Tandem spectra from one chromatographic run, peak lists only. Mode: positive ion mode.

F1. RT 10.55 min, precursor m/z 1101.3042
266.9964/56,
281.0511/58,
341.0155/32,
355.0692/162,
371.0875/66,
371.1085/66,
372.0983/83,
429.0924/27,
445.1337/36,
1101.3206/999

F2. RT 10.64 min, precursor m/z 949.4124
611.8802/29,
612.8861/438,
613.8919/251,
642.9279/15,
643.9379/71,
644.9411/999,
645.9477/486,
646.9473/23

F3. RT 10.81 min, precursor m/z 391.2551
57.0737/18,
71.0875/34,
113.1324/49,
121.0276/29,
149.0235/999,
167.0338/202,
261.1487/53,
279.1600/188,
356.9453/13

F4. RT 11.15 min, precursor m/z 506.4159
74.0968/25,
88.1130/154,
102.1301/58,
116.1441/999,
506.4221/706

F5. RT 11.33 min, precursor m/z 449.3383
59.0634/250,
328.9654/21,
344.9839/44,
387.0820/35,
449.3394/999

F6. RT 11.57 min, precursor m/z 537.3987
281.0512/42,
282.0463/59,
282.0611/21,
537.3926/999

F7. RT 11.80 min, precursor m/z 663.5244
102.1287/102,
383.1451/66,
439.1952/283,
495.2701/790,
551.3315/913,
562.4102/401,
576.4180/608,
607.3907/999

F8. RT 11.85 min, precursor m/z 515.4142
88.1135/109,
102.1312/92,
329.2172/241,
437.2074/208,
455.2289/177,
515.4151/999

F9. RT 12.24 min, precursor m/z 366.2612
88.1119/457,
201.0450/100,
279.0928/999

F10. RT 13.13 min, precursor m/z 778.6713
116.1458/57,
221.0467/174,
461.3023/50,
473.3299/249,
725.5932/16,
725.6093/47,
743.6197/999,
761.6357/97

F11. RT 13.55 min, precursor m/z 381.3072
102.1286/143,
260.9592/999,
320.9600/190

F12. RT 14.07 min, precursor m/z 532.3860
143.0175/124,
329.2057/38,
329.2170/226,
515.3544/31,
515.3632/63,
515.4126/999,
532.3864/496

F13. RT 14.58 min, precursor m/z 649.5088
88.1146/108,
562.4039/999,
649.5051/446

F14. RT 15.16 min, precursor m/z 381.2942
102.1285/55,
260.9601/384,
320.9419/147,
320.9584/229,
381.2990/999

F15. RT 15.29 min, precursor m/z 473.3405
265.0152/81,
368.9249/77,
413.0388/41,
413.2674/670,
473.3460/999

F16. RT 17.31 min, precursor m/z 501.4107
88.1163/197,
102.1346/40,
314.9695/140,
321.0504/376,
381.1678/231,
413.2599/320,
440.9581/165,
441.0307/220,
441.0932/772,
457.1533/168,
501.4050/999

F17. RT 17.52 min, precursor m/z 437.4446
88.1144/904,
256.9644/999,
437.4392/118

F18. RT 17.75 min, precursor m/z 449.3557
59.0631/999,
340.9335/40,
361.0356/329,
387.0970/170,
405.0165/87

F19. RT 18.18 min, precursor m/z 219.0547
54.9893/42,
98.9763/955,
158.9948/337,
159.0325/999,
219.0535/64

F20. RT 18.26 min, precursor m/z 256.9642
98.9775/180,
173.1306/194,
256.9642/999

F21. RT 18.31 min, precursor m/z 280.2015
54.9875/44,
98.9760/999,
158.9928/150,
159.0074/113,
159.0311/639,
159.0444/82,
160.0008/830,
160.0373/559,
219.0528/177,
219.0922/294,
220.0948/413,
238.1571/322

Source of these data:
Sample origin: Rattus norvegicus
Method: positive mode
Run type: standard
Material: lipid standards
Data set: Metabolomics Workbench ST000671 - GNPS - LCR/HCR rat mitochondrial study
